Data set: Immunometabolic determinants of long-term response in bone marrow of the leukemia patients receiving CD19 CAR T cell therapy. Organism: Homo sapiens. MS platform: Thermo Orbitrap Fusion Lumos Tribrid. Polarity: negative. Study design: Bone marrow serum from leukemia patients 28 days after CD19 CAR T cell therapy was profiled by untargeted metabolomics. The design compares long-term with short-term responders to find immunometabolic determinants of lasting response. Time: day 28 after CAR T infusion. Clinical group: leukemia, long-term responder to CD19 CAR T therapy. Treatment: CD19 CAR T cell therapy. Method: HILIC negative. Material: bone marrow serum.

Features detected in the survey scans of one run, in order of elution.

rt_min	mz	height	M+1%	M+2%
1.04	401.3428	3.4e5	-	-
1.04	304.0208	2.6e5	-	-
1.05	309.1710	1.2e6	-	-
1.05	533.3850	1.2e6	-	-
1.05	409.2964	1.1e6	-	-
1.05	609.4740	1.1e6	-	-
1.05	339.2543	1.1e6	-	-
1.05	411.3120	1.0e6	-	-
1.05	423.3121	9.2e5	-	-
1.05	441.3590	9.0e5	-	-
1.05	455.3384	8.8e5	-	-
1.05	267.1965	8.0e5	-	-
1.05	407.2805	7.8e5	-	-
1.05	285.2435	6.6e5	-	-
1.05	177.0558	6.2e5	-	-
1.05	607.4586	5.5e5	-	-
1.05	563.4321	5.0e5	-	-
1.05	553.4108	3.3e5	-	-
1.05	211.0976	3.1e5	-	-
1.05	211.1340	2.9e5	-	-
1.05	195.0449	2.7e5	-	-
1.05	209.1548	2.5e5	-	-
1.06	242.1763	1.2e6	-	-
1.06	429.3014	9.3e5	-	-
1.06	163.0765	9.0e5	-	-
1.06	321.2073	8.5e5	-	-
1.06	319.1916	8.4e5	-	-
1.06	285.2071	8.2e5	-	-
1.06	241.1810	7.5e5	-	-
1.06	335.2229	7.3e5	-	-
1.06	355.1764	7.2e5	-	-
1.06	165.0921	6.3e5	-	-
1.06	243.1967	6.0e5	-	-
1.06	307.1918	3.7e5	-	-
1.07	115.0400	4.5e5	-	-
1.07	742.5404	1.6e5	-	-
1.08	265.0749	8.6e4	-	-
1.09	115.9207	9.7e5	-	-
1.09	178.8805	4.1e5	-	-
1.09	180.8786	1.8e5	-	-
1.09	233.1660	1.4e5	-	-
1.09	155.9065	9.6e4	-	-
1.10	761.5820	5.6e5	49	13
1.10	146.9084	3.1e5	-	-
1.10	158.9011	2.3e5	-	-
1.10	148.9065	1.3e5	-	-
1.10	199.8812	1.1e5	-	-
1.10	151.0708	8.8e4	-	-
1.11	759.5667	2.7e5	50	-
1.11	259.9993	1.8e5	-	-
1.11	733.5513	1.4e5	-	-
1.13	154.0986	2.2e5	-	-
1.15	341.9661	4.8e5	17	-
1.15	117.0557	9.7e4	-	-
1.15	194.9887	9.2e4	-	-
1.16	408.0486	3.3e5	-	-
1.16	583.2568	3.2e5	-	-
1.17	116.9209	1.5e5	-	-
1.17	128.9497	9.8e4	-	-
1.17	113.9262	7.7e4	-	-
1.18	508.3411	8.5e5	28	-
1.18	132.9234	7.3e5	-	-
1.18	297.2071	4.8e5	19	-
1.18	319.1916	4.1e5	-	-
1.18	101.9337	3.4e5	-	-
1.18	370.1775	3.0e5	-	-
1.18	131.9443	2.6e5	-	-
1.18	213.0056	2.1e5	-	-
1.18	399.2212	1.8e5	-	-
1.18	347.9968	1.6e5	-	-
1.18	142.9442	1.6e5	-	-
1.18	192.9812	1.4e5	-	-
1.18	585.3531	1.2e5	-	-
1.18	161.0456	1.2e5	-	-
1.18	628.3624	1.1e5	-	-
1.18	102.9320	9.9e4	-	-
1.18	464.3146	9.9e4	-	-
1.18	530.3253	8.3e4	-	-
1.18	142.0510	8.2e4	-	-
1.19	238.5792	8.2e5	-	-
1.19	239.0753	3.2e5	-	-
1.19	252.0569	2.3e5	-	-
1.19	329.2334	1.2e5	-	-
1.19	459.2242	9.8e4	-	-
1.19	255.1603	9.0e4	-	-
1.19	171.0775	7.6e4	-	-
1.19	389.1819	7.0e4	-	-
1.19	196.9944	6.9e4	-	-
1.19	327.2181	6.6e4	-	-
1.20	375.2025	1.1e6	20	-
1.20	602.3473	7.9e5	31	-
1.20	242.1762	7.2e5	-	-
1.20	187.1340	6.8e5	-	-
1.20	506.3253	5.5e5	34	-
1.20	604.3625	3.1e5	42	-
1.20	241.0870	2.7e5	-	-
1.20	267.1237	2.4e5	-	-
1.20	239.0854	2.3e5	-	-
1.20	387.1662	2.0e5	-	-
1.20	269.6282	1.8e5	-	-
1.20	528.3099	1.8e5	35	-
1.20	98.9391	1.7e5	-	-
1.20	296.0712	1.6e5	-	-
1.20	626.3473	1.4e5	-	-
1.20	201.1497	1.2e5	-	-
1.20	353.2335	1.2e5	-	-
1.20	72.9931	1.2e5	-	-
1.20	538.3517	1.2e5	-	-
1.20	287.2227	9.9e4	-	-
1.20	121.0444	9.8e4	-	-
1.20	133.9236	8.9e4	-	-
1.20	221.0820	7.6e4	-	-
1.20	347.1712	6.6e4	-	-
1.21	421.2237	8.5e5	21	-
1.21	331.1916	8.3e5	24	-
1.21	504.3100	5.2e5	29	-
1.21	298.0150	4.0e5	-	-
1.21	248.0801	2.8e5	27	-
1.21	568.3626	2.3e5	-	-
1.21	284.2232	1.5e5	-	-
1.21	363.9740	1.5e5	-	-
1.21	95.0251	1.4e5	-	-
1.21	228.9808	1.2e5	-	-
1.21	448.3155	1.2e5	-	-
1.21	345.1558	9.5e4	-	-
1.21	253.1347	9.3e4	-	-
1.21	89.0268	8.9e4	-	-
1.21	228.1605	8.1e4	-	-
1.21	186.1217	7.7e4	-	-
1.21	85.0295	6.6e4	-	-
1.22	415.3222	2.2e5	-	-
1.22	263.9400	1.2e5	-	-
1.22	89.0261	1.2e5	-	-
1.22	263.9498	9.5e4	-	-
1.22	166.0146	9.0e4	-	-
1.22	94.9950	8.2e4	-	-
1.23	295.2278	1.2e6	20	-
1.23	266.0178	6.5e5	32	-
1.23	139.0070	6.0e5	-	-
1.23	82.9541	4.5e5	-	-
1.23	495.2788	2.4e5	-	-
1.23	169.1233	2.3e5	-	-
1.23	288.0089	2.2e5	-	-
1.23	389.1643	1.8e5	-	-
1.23	175.0247	1.8e5	-	-
1.23	84.9512	1.6e5	-	-
1.23	425.2009	1.2e5	-	-
1.23	279.2411	1.1e5	-	-
1.23	206.1550	1.0e5	-	-
1.23	116.9334	9.9e4	-	-
1.23	136.9912	9.8e4	-	-
1.23	233.0125	9.0e4	-	-
1.23	411.1851	4.2e5	20	-
1.23	269.2486	3.4e5	-	-
1.23	313.1196	3.1e5	-	-
1.23	208.9761	2.6e5	-	-
1.23	209.0818	1.1e5	-	-
1.23	281.2569	1.1e5	-	-
1.23	313.1748	9.1e4	-	-
1.23	393.2780	9.1e4	-	-
1.23	281.2667	9.0e4	-	-
1.23	279.2507	9.0e4	-	-
1.23	325.2386	8.6e4	-	-
1.23	76.9700	8.1e4	-	-
1.25	309.2073	1.1e6	16	-
1.25	285.2072	9.1e5	16	-
1.25	321.2073	4.4e5	-	-
1.25	263.1288	3.8e5	-	-
1.25	419.2110	1.8e5	-	-
1.25	207.1390	1.5e5	-	-
1.25	327.2905	1.5e5	-	-
1.25	294.0804	1.3e5	-	-
1.25	165.0193	9.4e4	-	-
1.25	319.1916	7.1e5	-	-
1.25	307.1917	3.1e5	-	-
1.25	385.1328	2.6e5	-	-
1.25	391.2161	2.3e5	-	-
1.25	178.9937	1.6e5	-	-
1.25	167.1078	1.5e5	-	-
1.25	295.1914	1.3e5	-	-
1.25	271.1914	1.1e5	-	-
1.25	93.0346	1.0e5	-	-
1.25	144.0499	9.5e4	-	-
1.25	267.1603	9.3e4	-	-
1.25	164.0798	7.2e4	-	-
1.26	379.2162	4.3e5	28	-
1.26	305.1760	1.6e5	-	-
1.26	122.0329	9.3e4	-	-
1.26	323.2229	7.6e4	-	-
1.26	171.0663	7.4e4	-	-
1.26	169.0407	7.3e4	-	-
1.27	375.1848	1.1e6	20	-
1.27	124.9914	8.9e5	-	-
1.27	495.4058	6.1e5	32	-
1.27	417.1957	4.6e5	21	-
1.27	96.9601	4.1e5	-	-
1.27	245.0671	3.8e5	-	-
1.27	146.9660	2.1e5	-	-
1.27	424.1982	2.0e5	-	-
1.27	291.9887	8.6e4	-	-
1.28	145.0488	5.0e5	-	-
1.28	415.2166	4.2e5	23	-
1.28	239.0754	4.2e5	-	-
1.28	561.4882	3.7e5	37	-
1.28	177.0558	3.6e5	-	-
1.28	113.9889	3.3e5	-	-
1.28	233.1547	3.2e5	-	-
1.28	195.1391	2.6e5	-	-
1.28	235.9718	2.2e5	-	-
1.28	533.4576	2.0e5	-	-
1.28	126.9050	1.9e5	-	-
1.28	279.1968	1.5e5	-	-
1.28	298.0867	1.4e5	-	-
1.28	158.9118	1.4e5	-	-
1.28	620.4543	1.2e5	-	-
1.28	99.0088	9.7e4	-	-
1.29	371.1899	1.0e6	22	-
1.29	179.0714	8.9e5	-	-
1.29	531.4421	4.1e5	45	-
1.29	505.4264	2.2e5	35	-
1.29	311.1858	1.5e5	-	-
1.29	160.9115	1.4e5	-	-
1.29	223.1340	1.2e5	-	-
1.29	158.9450	1.2e5	-	-
1.29	255.2404	8.4e4	-	-
1.30	213.1132	8.7e5	-	-
1.30	503.4109	8.6e5	38	-
1.30	555.4423	5.8e5	44	-
1.30	239.0855	4.6e5	28	-
1.30	285.1247	3.8e5	-	-
1.30	218.9969	3.7e5	-	-
1.30	182.9886	3.6e5	-	-
1.30	411.3484	3.0e5	35	-
1.30	267.1237	2.2e5	-	-
1.30	515.4110	2.0e5	-	-
1.30	177.0405	1.4e5	-	-
1.30	292.1920	1.3e5	-	-
1.30	162.0197	8.8e4	-	-
1.30	114.9898	8.4e4	-	-
1.31	529.4268	7.6e5	38	-
1.31	549.4531	7.5e5	31	-
1.31	239.0926	5.6e5	19	-
1.31	431.1384	5.0e5	20	-
1.31	451.3795	4.8e5	31	-
1.31	199.0070	4.3e5	-	-
1.31	357.1921	3.9e5	-	-
1.31	477.3951	3.8e5	41	-
1.31	93.0094	3.4e5	-	-
1.31	527.4108	1.8e5	-	-
1.31	409.3328	1.6e5	-	-
1.31	254.0606	1.5e5	-	-
1.31	195.0448	1.1e5	-	-
1.32	341.1970	1.1e6	22	-
1.32	475.3795	8.6e5	34	-
1.32	499.3799	4.6e5	-	-
1.32	459.3485	2.4e5	-	-
1.32	205.0353	2.3e5	-	-
1.32	654.2713	1.3e5	-	-
1.32	463.3798	1.3e5	-	-
1.32	257.1030	1.3e5	-	-
1.32	136.9913	1.0e5	-	-
1.32	287.0034	1.0e5	-	-
1.32	269.0432	9.9e4	-	-
1.32	166.9937	8.7e4	-	-
1.33	423.3485	7.6e5	25	-
1.33	435.3483	5.9e5	32	-
1.33	178.2964	3.5e5	-	-
1.33	571.4376	3.3e5	39	-
1.33	443.2113	2.5e5	-	-
1.33	437.3639	2.3e5	-	-
1.33	397.3325	1.8e5	-	-
1.33	163.0401	1.4e5	-	-
1.33	267.0903	8.1e4	-	-
1.34	577.4839	1.2e6	47	-
1.34	439.3433	1.1e6	31	-
1.34	134.0611	8.3e5	-	-
1.34	431.3171	8.1e5	-	-
1.34	547.4373	6.1e5	34	-
1.34	408.0487	5.8e5	-	-
1.34	579.4994	5.0e5	47	-
1.34	291.1999	4.7e5	-	-
1.34	471.3484	4.5e5	41	-
1.34	305.2155	4.2e5	-	-
1.34	73.5151	3.6e5	-	-
1.34	407.3170	3.4e5	26	-
1.34	461.3641	3.2e5	-	-
1.34	207.0121	3.1e5	-	-
1.34	330.0324	2.7e5	-	-
1.34	73.5137	2.4e5	-	-
1.34	469.3538	2.1e5	-	-
1.34	395.3168	2.1e5	-	-
1.34	288.0026	2.1e5	-	-
1.34	150.0560	1.9e5	-	-
1.34	92.0506	1.8e5	-	-
1.34	625.0961	1.8e5	-	-
1.34	569.4781	1.5e5	-	-
1.34	316.0373	1.4e5	-	-
1.34	225.5614	1.3e5	-	-
1.35	493.3902	1.2e6	33	-
1.35	419.3172	1.1e6	32	-
1.35	417.3015	1.1e6	23	-
1.35	397.1692	6.7e5	26	-
1.35	589.1190	6.0e5	66	-
1.35	545.4217	5.8e5	44	-
1.35	515.3745	5.7e5	31	-
1.35	405.3014	5.4e5	-	-
1.35	451.3434	4.9e5	40	-
1.35	331.1764	4.6e5	-	-
1.35	277.1836	3.9e5	-	-
1.35	453.2322	3.9e5	-	-
1.35	249.0076	3.3e5	-	-
1.35	403.3584	2.9e5	-	-
1.35	551.4681	2.9e5	44	-
1.35	112.9716	2.1e5	-	-
1.35	288.0041	2.0e5	-	-
1.35	351.1848	1.6e5	-	-
1.35	590.4518	1.5e5	-	-
1.35	469.3328	1.4e5	-	-
1.35	347.2956	1.3e5	-	-
1.35	376.0592	1.0e5	-	-
1.35	232.0595	9.8e4	-	-
1.36	393.3013	7.1e5	30	-
1.36	565.4477	6.0e5	43	-
1.36	453.3590	5.6e5	34	-
1.36	425.3279	3.9e5	-	-
1.36	79.9573	2.4e5	-	-
1.36	319.2303	1.9e5	-	-
1.36	95.9523	1.7e5	-	-
1.36	479.3744	1.5e5	-	-
1.36	510.3447	9.7e4	-	-
1.37	393.1956	1.1e6	20	-
1.37	461.3278	8.8e5	33	-
1.37	435.3120	7.5e5	28	-
1.37	523.4366	3.7e5	37	-
1.37	411.3121	2.4e5	-	-
1.37	160.9374	2.1e5	-	-
1.37	369.3013	1.9e5	-	-
1.37	531.3703	1.8e5	-	-
1.37	450.3311	1.4e5	-	-
1.37	158.9431	1.1e5	-	-
1.37	95.0251	1.1e5	-	-
1.38	227.9973	8.8e5	-	-
1.38	567.4633	8.0e5	41	-
1.38	479.3382	4.3e5	-	-
1.38	658.4907	4.2e5	-	-
1.38	457.1544	4.1e5	-	-
1.38	656.4755	4.0e5	37	-
1.38	487.3431	2.8e5	-	-
1.38	409.2964	2.5e5	-	-
1.38	530.3701	2.4e5	-	-
1.38	602.4277	2.2e5	-	-
1.38	423.3122	2.1e5	-	-
1.38	390.2731	2.0e5	-	-
1.38	386.2375	1.5e5	-	-
1.38	607.4592	1.5e5	-	-
1.38	554.3704	1.4e5	-	-
1.38	362.2403	1.3e5	-	-
1.38	162.9824	1.2e5	-	-
1.39	356.1716	1.0e6	20	-
1.39	511.4007	8.9e5	33	-
1.39	429.1956	6.5e5	21	-
1.39	220.1468	4.4e5	-	-
1.39	355.2856	4.1e5	-	-
1.39	367.2855	3.4e5	-	-
1.39	580.3865	2.7e5	-	-
1.39	526.3391	2.5e5	-	-
1.39	528.3547	2.4e5	-	-
1.39	513.4157	2.2e5	-	-
1.39	248.9733	1.7e5	-	-
1.39	534.3888	1.6e5	-	-
1.39	459.3118	1.5e5	-	-
1.40	245.0671	7.8e5	21	-
1.40	509.3851	6.8e5	35	-
1.40	327.2543	6.3e5	-	-
1.40	600.4129	5.6e5	40	-
1.40	477.1624	3.7e5	-	-
1.40	93.0345	3.5e5	-	-
1.40	467.3379	2.2e5	-	-
1.40	321.2438	2.1e5	-	-
1.40	469.3900	1.8e5	-	-
1.40	389.1643	1.5e5	-	-
1.40	563.4320	1.5e5	-	-
1.40	552.3543	1.4e5	-	-
1.41	315.2541	1.1e6	22	-
1.41	309.1711	1.1e6	16	-
1.41	295.2278	7.3e5	-	-
1.41	363.2542	6.7e5	-	-
1.41	209.1546	4.1e5	-	-
1.41	609.4743	2.9e5	-	-
1.41	379.1946	2.3e5	-	-
1.41	415.2858	2.2e5	-	-
1.41	611.4895	2.1e5	-	-
1.41	403.2858	1.8e5	-	-
1.41	477.3225	1.6e5	-	-
1.41	559.3988	1.3e5	-	-
1.41	229.1809	1.2e5	-	-
1.41	169.0176	1.1e5	-	-
1.42	415.2164	1.2e6	26	-
1.42	535.4008	1.1e6	35	-
1.42	483.3694	9.5e5	47	-
